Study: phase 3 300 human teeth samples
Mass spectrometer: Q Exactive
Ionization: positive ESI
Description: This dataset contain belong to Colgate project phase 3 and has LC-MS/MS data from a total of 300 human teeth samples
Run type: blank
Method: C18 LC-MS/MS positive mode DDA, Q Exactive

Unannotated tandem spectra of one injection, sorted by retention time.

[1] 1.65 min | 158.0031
strong (>30%): 128.9511 125.0029 106.9922
medium (5-30%): 146.9615 135.9459 117.9349 114.9717 111.9687 107.9506 97.0649 97.0077 89.9399 88.9684 78.9973 72.9377 70.9581 55.9350
weak (<5%): 153.9567 148.9768 95.0857 93.0703 90.9475 73.9454 63.0743

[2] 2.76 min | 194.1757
strong (>30%): 188.9243 170.9145 153.9487 135.0445 109.9589 108.9612 89.0598
medium (5-30%): 137.0584 125.8312 58.0658

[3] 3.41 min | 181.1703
strong (>30%): 181.1703 141.9590 113.9640
medium (5-30%): 159.9693 131.9748 123.0807 97.9689 72.9375
weak (<5%): 165.0923 149.0346 140.9619 130.9670 112.9669 96.9720 95.0860 90.9475 82.0528 56.9427

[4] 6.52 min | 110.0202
strong (>30%): 87.0042
medium (5-30%): 96.0095 77.9991
weak (<5%): 90.9478 86.0063 84.9414 81.0698 72.9376 68.9825 67.0546

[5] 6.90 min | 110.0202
strong (>30%): 87.0042
medium (5-30%): 96.0094 77.9991
weak (<5%): 90.9478 86.0067 72.9376 69.0452 66.9916

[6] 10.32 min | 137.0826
strong (>30%): 137.0825 96.0557 56.0500 55.0296
medium (5-30%): 120.0555 110.0712 97.0761 95.0605 83.0605 79.0294 69.0450 62.0943 55.0422 54.0343

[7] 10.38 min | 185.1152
strong (>30%): 162.9930 121.9664
medium (5-30%): 185.1153 144.9823 117.9798 116.9720 115.9644 114.9566 103.9557 62.9295
weak (<5%): 175.9454 161.9700 143.9591 139.9882 138.1026 132.9656 131.9617 123.0394 97.0758 82.0151 74.1085

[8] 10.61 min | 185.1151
strong (>30%): 162.9928 144.9822 121.9665
medium (5-30%): 185.1153 152.0307 117.9798 116.9725 115.9645 114.9566 103.9558 62.9297
weak (<5%): 139.1562 53.8958
